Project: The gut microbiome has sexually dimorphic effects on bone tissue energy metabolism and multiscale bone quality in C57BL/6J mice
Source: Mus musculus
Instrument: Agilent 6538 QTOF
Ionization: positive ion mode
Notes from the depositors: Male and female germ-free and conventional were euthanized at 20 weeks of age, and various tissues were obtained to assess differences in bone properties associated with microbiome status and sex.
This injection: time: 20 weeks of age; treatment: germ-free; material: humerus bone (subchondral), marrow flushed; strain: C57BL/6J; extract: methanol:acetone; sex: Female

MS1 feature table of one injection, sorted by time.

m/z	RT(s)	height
305.154	629	1.8e3
124.260	629	1.0e3
124.175	629	8.8e2
121.086	631	1.7e3
110.056	631	1.5e3
214.136	632	5.4e3
243.936	632	1.4e3
161.977	633	1.4e3
172.861	633	1.3e3
112.046	633	9.7e2
217.097	635	3.2e3
134.887	635	2.6e3
124.218	636	9.0e2
137.106	638	4.4e3
140.915	638	1.5e3
102.937	638	1.5e3
158.972	639	1.5e3
285.276	639	1.4e3
289.119	639	1.0e3
157.886	639	9.8e2
143.995	640	2.7e3
162.916	640	2.5e3
305.154	640	2.4e3
158.959	640	1.4e3
288.912	640	1.4e3
246.857	640	1.2e3
124.245	640	8.6e2
110.974	644	1.9e3
213.886	644	1.4e3
200.852	644	1.4e3
110.970	646	1.8e3
161.101	646	1.3e3
226.158	646	1.2e3
197.910	646	1.1e3
111.943	647	3.0e3
132.063	647	1.1e3
213.881	648	2.0e3
122.141	648	9.2e2
130.155	651	2.2e3
288.918	651	1.8e3
214.915	653	4.3e3
102.123	653	2.5e3
193.928	653	1.4e3
172.861	653	1.2e3
144.923	653	1.2e3
124.152	654	3.2e3
116.102	654	1.6e3
577.813	654	1.4e3
194.932	654	1.2e3
179.904	654	9.4e2
102.053	655	1.8e3
226.152	655	1.8e3
243.936	655	1.3e3
124.175	655	1.0e3
221.874	655	9.7e2
193.159	657	1.7e3
136.069	657	1.5e3
217.103	658	3.5e3
160.982	659	3.1e3
128.960	661	1.4e3
124.160	661	1.3e3
126.089	661	1.2e3
125.960	662	1.2e3
111.965	662	1.0e3
220.875	663	1.6e3
175.118	663	1.3e3
143.995	665	2.9e3
102.127	665	2.4e3
116.928	665	2.0e3
148.906	665	8.8e2
231.905	666	2.9e3
134.891	666	1.9e3
113.939	666	1.7e3
141.933	666	1.1e3
229.080	666	9.5e2
185.095	668	1.7e3
105.940	668	1.2e3
198.121	669	1.2e3
246.857	669	9.9e2
102.937	670	1.9e3
137.962	672	3.5e3
353.263	672	1.2e3
100.939	673	1.4e3
156.135	673	1.3e3
126.957	674	3.4e3
164.925	674	1.9e3
220.880	674	1.5e3
126.089	674	1.4e3
213.886	676	2.0e3
200.852	676	2.0e3
166.128	676	2.0e3
158.946	676	1.5e3
241.125	676	1.5e3
124.152	677	2.7e3
289.119	677	1.3e3
111.940	678	2.9e3
120.968	678	2.9e3
110.974	678	1.6e3
243.936	678	1.3e3
124.214	680	8.8e2
256.902	681	1.5e3
158.959	681	1.3e3
157.886	682	1.4e3
121.086	682	1.3e3
141.933	682	1.3e3
110.056	684	9.7e2
124.175	684	8.6e2
120.964	685	2.6e3
148.110	685	2.1e3
220.932	685	1.2e3
100.928	687	2.1e3
140.911	687	1.3e3
197.910	687	1.1e3
305.148	688	1.6e3
156.074	689	1.2e3
381.291	689	9.8e2
156.135	689	7.8e2
110.970	691	1.6e3
124.963	693	4.9e3
220.875	695	1.2e3
102.940	695	1.0e3
120.968	696	2.9e3
226.152	696	1.8e3
152.901	696	1.7e3
213.886	696	1.6e3
102.053	696	1.1e3
217.103	697	3.1e3
139.104	697	1.8e3
285.271	697	1.5e3
236.851	697	1.1e3
132.071	699	2.0e3
141.957	700	2.5e3
212.140	700	1.6e3
161.981	700	1.6e3
111.965	700	8.6e2
204.889	702	1.9e3
220.932	702	1.4e3
136.045	702	1.2e3
305.154	703	1.8e3
413.261	703	1.8e3
113.939	703	1.5e3
301.134	704	1.5e3
124.986	704	1.2e3
114.088	704	1.2e3
104.954	704	1.0e3
108.957	706	4.2e3
197.891	706	1.2e3
239.234	706	9.6e2
136.069	707	1.4e3
124.148	708	2.2e3
110.974	708	1.5e3
126.089	708	8.9e2
124.175	708	7.1e2
243.936	710	1.9e3
285.276	710	1.7e3
172.856	710	1.7e3
143.991	711	2.4e3
204.884	711	1.8e3
128.948	711	1.2e3
137.962	712	3.6e3
135.001	712	1.1e3
139.100	714	1.3e3
124.152	715	2.3e3
109.073	717	1.9e3
111.965	718	1.3e3
134.997	718	9.0e2
214.915	719	3.7e3
231.900	719	2.5e3
288.918	719	1.7e3
158.972	719	1.1e3
124.160	719	1.1e3
241.877	721	1.3e3
236.851	721	1.1e3
154.894	721	7.1e2
124.986	722	9.6e2
132.899	723	1.2e3
128.948	723	1.2e3
201.883	723	1.2e3
130.155	723	1.1e3
126.957	725	2.2e3
102.127	725	2.0e3
172.856	725	1.0e3
156.887	726	8.0e3
184.883	726	4.2e3
226.948	726	2.3e3
132.063	726	1.3e3
126.089	726	1.1e3
148.105	727	1.6e3
110.974	727	1.4e3
156.135	727	1.1e3
106.062	729	8.8e2
121.086	732	1.2e3
289.119	732	1.1e3
116.106	733	1.0e3
239.234	733	1.0e3
193.991	733	9.9e2
139.104	734	1.7e3
349.176	734	7.8e2
120.964	736	2.7e3
126.062	736	8.9e2
